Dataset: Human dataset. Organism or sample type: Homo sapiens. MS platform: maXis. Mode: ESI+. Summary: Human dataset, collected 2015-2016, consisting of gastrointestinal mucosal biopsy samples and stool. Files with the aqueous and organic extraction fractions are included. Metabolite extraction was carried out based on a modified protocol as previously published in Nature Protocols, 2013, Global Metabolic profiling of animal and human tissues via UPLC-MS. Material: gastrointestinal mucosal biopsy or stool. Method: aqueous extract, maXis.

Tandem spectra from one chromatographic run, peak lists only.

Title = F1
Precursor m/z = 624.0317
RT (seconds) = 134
ProductMz|rel_int
622.029|100
540.004|12
477.987|5

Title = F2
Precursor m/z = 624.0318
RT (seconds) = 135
ProductMz|rel_int
622.029|100
558.014|4
540.005|12
477.988|5

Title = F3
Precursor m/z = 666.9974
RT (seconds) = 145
ProductMz|rel_int
626.405|6
623.022|13
622.026|100
603.021|6
602.018|6
589.277|5
559.904|5
558.009|7
540.121|5
540.007|18
520.004|6
514.655|8
503.171|6
489.959|5
477.988|8
455.977|6
419.858|6
309.941|5
291.939|5
245.928|5
226.921|6
116.972|6

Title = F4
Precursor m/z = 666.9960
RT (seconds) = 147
ProductMz|rel_int
665.236|5
656.503|6
624.039|6
623.028|27
622.159|6
622.121|10
622.024|100
621.737|5
602.020|6
550.924|7
540.004|26
512.101|7
477.994|6
448.992|5
446.939|7
381.116|7
296.149|6
273.857|5
209.984|6
195.167|6
187.949|5
145.044|6

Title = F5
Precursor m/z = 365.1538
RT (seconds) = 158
ProductMz|rel_int
365.158|100
363.177|23
337.208|12
321.127|11
319.155|11
308.847|11
295.947|13
283.129|15
273.072|12
258.002|11
247.945|11
233.110|12
229.929|11
227.839|11
207.128|13
207.063|22
189.041|21
187.007|12
166.065|12
157.008|11
152.054|11
60.992|11

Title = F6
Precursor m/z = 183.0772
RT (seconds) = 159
ProductMz|rel_int
181.037|14
163.026|53
161.063|30
158.917|9
151.025|10
149.013|10
146.999|10
145.017|100
143.001|25
139.050|58
138.044|10
135.048|10
130.043|17
126.044|34
119.003|10
118.942|14
112.998|12
104.028|18
100.989|61
98.972|21
97.970|44
94.982|10

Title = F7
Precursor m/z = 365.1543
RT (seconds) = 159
ProductMz|rel_int
365.156|100
363.160|9
355.227|11
311.847|10
301.154|11
267.159|10
248.835|10
233.070|42
217.906|10
217.121|10
204.972|10
189.046|17
188.028|12
173.087|9
153.002|10
152.950|11
149.940|11
148.061|10
131.931|11
124.991|9
109.049|10
102.054|9

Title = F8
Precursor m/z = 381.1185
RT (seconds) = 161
ProductMz|rel_int
381.121|69
379.122|20
337.096|57
331.216|24
329.970|15
313.200|19
307.084|32
294.071|16
293.069|64
292.061|41
275.058|23
250.048|35
249.043|100
248.032|28
243.062|16
222.018|21
205.015|48
192.006|21
178.998|27
161.016|16
133.967|26
123.080|16

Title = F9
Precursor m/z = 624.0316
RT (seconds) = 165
ProductMz|rel_int
622.029|100
558.014|5
540.004|13
477.988|6

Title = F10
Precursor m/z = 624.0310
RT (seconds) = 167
ProductMz|rel_int
622.029|100
540.005|11
477.988|6

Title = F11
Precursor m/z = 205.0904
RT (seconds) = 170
ProductMz|rel_int
205.092|16
189.042|39
187.026|11
184.077|14
183.075|18
163.025|47
161.063|41
152.058|9
150.980|9
149.073|9
146.053|9
146.027|8
145.017|100
139.052|27
130.045|13
126.041|22
124.986|12
118.999|16
112.991|13
104.030|14
100.990|33
94.019|9

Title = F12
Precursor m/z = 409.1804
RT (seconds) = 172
ProductMz|rel_int
409.182|100
407.192|7
405.151|6
341.234|6
339.278|6
324.938|5
323.219|6
299.135|5
288.347|6
238.123|13
233.072|5
212.894|6
192.072|6
184.018|6
176.973|8
173.089|6
159.088|5
142.090|6
136.056|5
135.055|6
134.967|8
123.113|5

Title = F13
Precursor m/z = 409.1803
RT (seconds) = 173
ProductMz|rel_int
409.181|100
362.366|8
339.217|10
323.229|16
251.079|8
229.979|7
225.961|7
213.040|7
206.045|7
176.974|7
143.111|7
141.099|7
136.063|11
134.978|7
132.969|8
132.091|7
130.985|8
129.098|7
123.085|9
119.049|7
114.966|7
78.986|7

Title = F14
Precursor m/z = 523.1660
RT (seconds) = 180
ProductMz|rel_int
493.259|9
433.829|9
426.149|11
425.142|22
410.174|17
409.171|100
397.098|9
366.146|14
365.149|28
347.139|17
337.096|10
321.122|27
311.163|9
293.063|16
277.096|19
259.084|11
251.077|15
249.042|14
233.069|18
207.054|14
205.013|17
145.012|11

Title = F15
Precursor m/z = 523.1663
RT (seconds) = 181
ProductMz|rel_int
426.148|10
425.146|21
410.177|24
409.174|100
381.120|9
365.145|30
337.094|10
321.119|19
303.110|9
293.064|8
277.093|23
259.084|12
251.080|16
249.039|11
234.072|7
233.070|31
215.087|7
213.075|8
207.054|11
189.043|11
147.040|7
145.019|8

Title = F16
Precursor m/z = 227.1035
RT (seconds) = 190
ProductMz|rel_int
227.103|29
207.055|100
205.092|77
197.088|20
190.044|21
189.043|87
184.081|19
183.077|65
181.036|23
168.995|19
164.033|34
163.027|89
161.064|48
152.062|20
145.016|85
139.050|91
130.043|17
128.941|17
114.091|18
113.035|17
100.990|67
100.932|22

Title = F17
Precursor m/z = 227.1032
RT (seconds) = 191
ProductMz|rel_int
227.103|18
225.060|17
207.054|56
205.089|35
189.042|81
183.078|31
181.040|16
177.948|12
174.071|17
171.030|12
171.013|11
169.124|11
164.033|14
163.028|70
161.064|74
152.056|21
145.016|100
142.998|21
141.962|17
139.050|39
101.951|11
100.991|55

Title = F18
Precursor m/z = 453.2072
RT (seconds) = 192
ProductMz|rel_int
453.208|100
425.338|5
367.187|5
348.842|5
337.205|5
313.277|6
312.332|5
301.012|5
298.229|5
296.193|5
295.206|5
277.875|5
270.104|5
258.037|5
215.959|5
198.119|5
155.116|5
141.967|4
141.104|7
140.076|5
134.944|5
115.041|5

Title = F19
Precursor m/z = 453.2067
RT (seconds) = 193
ProductMz|rel_int
453.206|100
385.467|5
360.125|5
347.878|5
312.152|6
260.967|5
249.052|6
246.077|5
214.068|5
208.113|5
198.931|7
195.115|6
192.028|5
186.103|6
175.112|5
169.129|5
156.083|5
136.075|11
130.052|5
129.106|6
120.086|5
97.990|5

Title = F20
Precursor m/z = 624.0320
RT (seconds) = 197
ProductMz|rel_int
622.029|100
558.016|5
540.005|12
477.988|5

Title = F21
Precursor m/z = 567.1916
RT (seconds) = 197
ProductMz|rel_int
475.213|5
457.197|5
454.203|26
453.201|100
452.347|5
419.194|5
409.173|18
365.151|8
347.138|8
321.119|8
303.109|18
277.098|8
259.120|5
251.085|10
233.069|22
226.111|6
214.097|5
207.054|6
199.108|7
189.046|7
150.061|5
120.080|9

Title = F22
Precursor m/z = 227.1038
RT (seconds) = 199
ProductMz|rel_int
227.103|13
207.078|10
207.052|51
205.089|35
190.045|13
189.043|100
183.076|18
181.036|12
164.034|12
163.025|46
161.064|50
159.034|9
148.055|22
146.020|11
145.015|73
143.001|8
139.050|31
137.011|8
133.015|10
126.042|10
113.034|8
100.992|23

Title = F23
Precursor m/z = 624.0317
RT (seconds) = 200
ProductMz|rel_int
622.029|100
558.015|4
540.005|11
477.988|5

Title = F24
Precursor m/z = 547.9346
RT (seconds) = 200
ProductMz|rel_int
493.994|19
487.233|27
455.268|23
377.184|18
377.149|26
359.137|22
341.130|22
262.085|19
258.090|30
230.153|26
228.107|19
227.101|100
209.090|39
200.172|18
200.110|39
199.106|99
198.133|24
183.149|25
155.079|31
130.105|28
129.102|53
120.066|44

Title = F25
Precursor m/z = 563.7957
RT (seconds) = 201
ProductMz|rel_int
468.192|25
427.160|26
369.178|27
326.171|35
312.154|28
275.170|29
268.127|61
258.143|36
257.157|26
254.149|31
240.132|38
227.102|85
226.119|38
201.068|44
199.108|54
197.126|46
169.132|25
169.096|39
155.081|95
147.112|26
129.102|100
127.086|36

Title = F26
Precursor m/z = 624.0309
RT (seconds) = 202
ProductMz|rel_int
622.029|100
540.005|11
477.988|4

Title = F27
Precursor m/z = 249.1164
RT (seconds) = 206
ProductMz|rel_int
249.116|38
234.071|15
233.068|100
227.103|38
207.053|36
205.090|11
190.042|24
189.043|58
183.079|18
181.037|18
174.072|16
163.025|42
161.067|51
149.941|11
145.018|47
139.048|24
134.047|11
133.969|15
126.048|12
124.988|15
115.960|16
100.990|53

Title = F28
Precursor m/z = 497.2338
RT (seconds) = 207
ProductMz|rel_int
497.235|100
446.187|6
397.474|6
381.229|5
365.167|5
325.219|6
305.144|5
244.166|6
226.156|6
213.089|4
209.088|5
199.108|4
191.082|5
174.095|5
167.116|5
157.085|4
157.020|4
147.112|5
136.075|6
130.102|7
129.101|6
84.871|5

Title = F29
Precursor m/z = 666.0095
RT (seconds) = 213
ProductMz|rel_int
622.026|100
618.943|20
585.274|22
492.769|33
469.186|21
468.236|21
432.278|20
427.163|24
415.736|30
367.215|26
329.208|26
287.017|20
270.124|21
251.127|28
227.102|59
201.071|21
199.106|38
197.129|27
184.073|32
169.133|24
156.013|39
108.045|23

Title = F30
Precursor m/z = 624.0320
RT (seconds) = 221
ProductMz|rel_int
622.029|100
540.005|11
477.988|5

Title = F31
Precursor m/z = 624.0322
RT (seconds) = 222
ProductMz|rel_int
622.029|100
558.015|4
540.005|12
477.987|5

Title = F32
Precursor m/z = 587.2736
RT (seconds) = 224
ProductMz|rel_int
528.277|19
380.144|20
362.136|23
352.151|16
279.135|24
272.125|15
267.137|18
254.111|14
251.102|13
240.135|17
240.097|16
239.146|24
223.106|36
188.069|17
166.086|27
160.075|13
157.061|14
137.079|19
136.075|100
129.102|22
120.080|31
117.073|13

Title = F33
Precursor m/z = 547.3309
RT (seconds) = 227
ProductMz|rel_int
521.133|7
514.705|7
497.321|7
482.743|7
378.877|7
373.185|7
351.196|7
337.173|7
327.203|10
309.185|7
244.863|8
221.131|11
181.115|6
177.113|58
176.102|6
173.121|6
160.037|6
144.102|7
134.093|7
133.085|100
131.071|11
129.103|12

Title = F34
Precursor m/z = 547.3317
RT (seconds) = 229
ProductMz|rel_int
527.414|5
503.301|5
482.237|5
479.726|5
399.236|5
371.232|5
326.161|4
252.066|5
228.118|6
226.151|4
226.117|9
221.135|10
215.137|5
207.118|7
178.113|5
177.112|37
153.103|4
133.086|100
131.073|9
129.103|15
113.073|5
104.052|6

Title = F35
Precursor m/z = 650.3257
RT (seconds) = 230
ProductMz|rel_int
565.303|45
557.291|42
537.299|32
467.177|29
460.231|29
456.715|40
452.213|30
359.157|30
356.139|55
355.161|43
323.173|46
306.143|58
259.082|53
230.149|32
226.121|33
212.135|52
209.093|61
208.107|50
181.096|33
156.076|66
120.081|100
110.068|46

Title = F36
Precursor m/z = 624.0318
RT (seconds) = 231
ProductMz|rel_int
622.028|100
558.016|4
540.005|14
477.988|5

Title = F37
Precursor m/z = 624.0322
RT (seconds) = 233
ProductMz|rel_int
622.029|100
558.014|4
540.004|11
477.988|4

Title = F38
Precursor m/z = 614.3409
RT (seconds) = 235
ProductMz|rel_int
614.342|100
569.301|2
562.348|2
461.708|2
343.212|2
286.133|3
254.147|3
248.164|2
226.117|2
217.094|2
215.144|2
213.088|3
200.142|2
199.109|2
173.131|3
171.109|3
159.071|3
155.079|3
141.104|4
129.102|7
120.077|3
102.053|3

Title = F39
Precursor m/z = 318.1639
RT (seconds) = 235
ProductMz|rel_int
316.155|54
288.917|54
286.991|50
277.096|100
261.928|54
240.004|51
224.904|52
219.035|53
201.014|54
197.085|67
189.044|60
179.905|57
177.114|68
160.094|57
159.090|73
144.960|50
144.909|50
133.090|55
132.080|71
130.066|98
115.049|50
108.088|55

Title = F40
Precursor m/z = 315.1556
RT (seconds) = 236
ProductMz|rel_int
315.156|73
313.203|20
303.116|22
294.158|17
293.140|51
277.094|31
271.128|46
251.078|48
233.069|100
218.093|33
207.052|85
189.044|54
183.077|23
174.071|25
170.064|18
161.070|17
159.091|30
145.018|32
139.051|17
125.055|17
117.058|26
101.987|17

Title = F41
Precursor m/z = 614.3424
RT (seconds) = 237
ProductMz|rel_int
614.342|100
588.958|2
569.243|2
412.171|3
401.178|2
318.146|4
244.127|2
242.183|2
227.099|4
226.155|3
226.116|7
207.113|2
199.105|3
198.088|2
197.018|2
196.108|2
159.074|2
155.077|2
147.123|2
129.102|5
120.078|3
110.069|2

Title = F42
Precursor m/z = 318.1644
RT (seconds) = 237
ProductMz|rel_int
316.162|69
314.824|60
314.196|59
273.121|67
252.792|62
244.098|61
242.926|63
214.903|66
190.045|59
188.923|58
177.116|66
170.057|59
167.021|59
160.122|66
159.089|90
144.083|100
142.068|63
140.055|64
132.093|99
131.083|58
130.066|75
123.089|58

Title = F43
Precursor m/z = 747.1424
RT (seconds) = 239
ProductMz|rel_int
741.387|36
740.386|100
688.389|31
646.365|32
643.341|39
586.318|34
548.283|28
492.284|75
474.276|32
400.216|37
393.205|37
370.698|43
369.170|34
268.128|37
258.140|27
252.137|29
237.116|28
230.150|37
201.069|46
130.103|29
129.101|64
127.085|33

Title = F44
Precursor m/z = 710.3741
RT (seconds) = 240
ProductMz|rel_int
547.283|12
419.197|15
416.232|15
402.189|13
312.093|16
295.179|15
269.154|14
268.129|19
240.131|13
230.147|36
227.102|15
226.116|21
213.085|15
212.135|13
201.067|12
199.106|27
198.134|15
197.130|32
187.072|13
155.083|26
129.101|100
120.078|16

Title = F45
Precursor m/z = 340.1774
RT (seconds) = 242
ProductMz|rel_int
338.660|66
337.673|73
323.842|66
297.910|75
295.923|56
293.868|62
277.097|100
234.112|61
232.870|55
228.889|54
223.084|59
220.922|52
190.947|54
189.049|55
187.029|58
179.016|53
172.993|64
165.973|70
163.142|58
136.937|85
121.084|60
100.958|67

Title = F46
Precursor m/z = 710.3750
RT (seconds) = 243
ProductMz|rel_int
622.031|17
378.204|18
329.217|17
312.162|17
295.179|15
294.175|16
272.160|16
256.164|16
240.134|15
230.148|18
228.136|17
226.118|16
209.089|16
199.109|19
195.112|17
187.066|25
162.098|17
155.080|29
130.103|16
129.101|100
120.079|25
106.052|17

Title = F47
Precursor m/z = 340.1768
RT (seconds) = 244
ProductMz|rel_int
338.345|80
317.149|85
295.188|89
291.142|78
288.867|77
271.127|89
256.290|77
251.867|82
249.114|81
233.104|81
232.203|82
210.832|86
209.082|85
207.048|89
200.933|89
189.043|89
168.998|81
158.004|88
145.016|93
133.087|100
110.100|86
110.071|85

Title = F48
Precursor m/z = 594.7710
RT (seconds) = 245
ProductMz|rel_int
480.222|17
380.141|34
377.187|21
287.123|24
279.138|20
272.160|18
267.141|18
259.131|18
258.101|21
248.158|21
242.117|18
241.124|25
240.134|16
224.109|29
223.109|20
199.070|17
178.079|18
166.087|43
136.075|100
129.104|43
120.079|30
116.069|37

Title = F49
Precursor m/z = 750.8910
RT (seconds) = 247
ProductMz|rel_int
688.406|18
658.341|24
646.355|20
601.317|27
547.279|22
492.281|71
475.276|19
474.271|19
393.215|23
378.201|31
375.201|20
323.170|19
318.143|20
312.152|24
268.130|22
250.120|22
230.149|41
227.102|25
169.133|25
155.080|25
136.074|48
129.102|100

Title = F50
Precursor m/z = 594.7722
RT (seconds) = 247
ProductMz|rel_int
398.247|17
380.147|18
378.163|24
362.141|48
307.128|27
287.129|18
283.132|18
271.180|19
259.125|19
254.150|29
242.120|20
240.132|25
223.107|47
212.104|20
181.062|19
171.075|22
166.087|26
137.080|40
136.075|100
129.102|36
120.078|22
116.070|18

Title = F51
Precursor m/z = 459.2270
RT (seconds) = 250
ProductMz|rel_int
400.159|24
355.675|21
285.135|29
283.157|21
264.107|21
257.141|19
238.122|26
237.124|60
235.115|20
213.122|33
201.124|19
200.104|20
195.084|30
192.100|20
147.112|21
137.074|26
136.075|100
130.085|23
130.063|34
120.080|83
110.091|23
110.070|93

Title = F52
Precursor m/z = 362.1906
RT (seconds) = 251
ProductMz|rel_int
359.680|82
339.221|88
339.161|66
324.952|70
302.843|84
279.106|76
263.071|66
262.147|80
235.877|76
235.840|67
233.068|100
231.848|70
213.048|83
206.929|80
189.048|72
184.968|68
183.078|81
177.016|70
157.991|70
155.069|64
149.025|71
129.104|68

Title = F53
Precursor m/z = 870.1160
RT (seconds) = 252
ProductMz|rel_int
870.120|16
856.434|18
756.395|22
755.387|38
746.427|15
726.015|12
621.830|13
620.827|23
549.305|13
547.288|23
401.185|17
378.198|14
318.142|25
296.196|25
227.097|20
199.104|14
198.132|14
197.128|100
170.138|13
169.133|48
167.078|14
155.080|19

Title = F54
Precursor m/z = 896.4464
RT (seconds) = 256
ProductMz|rel_int
735.374|11
652.362|10
621.296|11
607.329|11
588.302|10
552.319|25
551.317|100
478.224|12
454.264|70
420.220|11
392.228|10
380.150|24
379.155|10
357.213|35
352.154|17
340.191|13
323.170|11
257.126|15
240.132|13
226.115|15
136.074|16
129.101|21

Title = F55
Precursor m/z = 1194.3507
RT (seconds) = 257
ProductMz|rel_int
1194.339|56
1178.550|26
912.416|100
911.957|27
911.457|30
910.951|52
910.448|58
862.427|29
861.968|28
613.271|32
612.783|25
539.269|27
508.203|35
485.179|34
456.713|69
420.217|35
380.142|37
356.137|50
156.077|36
129.099|39
126.056|29
110.073|29

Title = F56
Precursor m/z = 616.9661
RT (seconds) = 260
ProductMz|rel_int
610.954|32
540.008|100
477.988|49
475.995|32
456.250|31
359.162|31
356.146|34
331.951|51
298.096|39
290.928|45
285.134|40
284.123|36
265.119|58
237.121|51
235.112|50
213.124|42
189.087|32
187.073|35
136.077|68
129.099|56
120.080|46
110.071|41

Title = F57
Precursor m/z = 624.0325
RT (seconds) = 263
ProductMz|rel_int
622.028|100
558.015|4
540.005|12
477.987|5

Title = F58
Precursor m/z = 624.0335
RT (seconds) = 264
ProductMz|rel_int
622.029|100
558.015|4
540.005|13
477.987|6

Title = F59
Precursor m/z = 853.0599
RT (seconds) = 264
ProductMz|rel_int
824.405|43
588.309|34
536.164|55
485.229|38
466.130|36
465.126|100
432.143|33
431.142|48
408.106|46
402.241|28
385.213|30
357.174|41
306.103|51
305.095|67
293.088|40
292.075|87
258.095|37
256.131|50
238.115|33
235.054|35
185.091|42
175.121|35

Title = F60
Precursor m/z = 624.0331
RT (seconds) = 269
ProductMz|rel_int
622.029|100
540.004|12
477.988|5

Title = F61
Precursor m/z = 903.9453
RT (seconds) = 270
ProductMz|rel_int
629.797|12
607.324|11
606.317|15
552.317|23
551.317|100
523.204|19
495.285|11
455.275|13
454.268|55
381.151|15
380.143|13
357.215|22
352.150|12
324.173|12
242.147|10
226.118|10
199.105|11
197.138|10
195.107|11
136.075|21
126.059|24
98.061|10

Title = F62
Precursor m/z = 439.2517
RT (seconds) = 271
ProductMz|rel_int
437.240|24
435.219|28
407.223|22
348.152|23
331.168|31
284.884|22
266.977|23
253.954|27
235.093|24
235.001|22
227.958|22
221.140|54
199.156|26
178.118|28
177.112|100
155.050|24
154.024|23
152.889|28
144.076|41
133.086|93
131.070|24
102.068|68

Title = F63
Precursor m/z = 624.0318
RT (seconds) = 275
ProductMz|rel_int
622.029|100
558.016|4
540.005|13
477.988|6
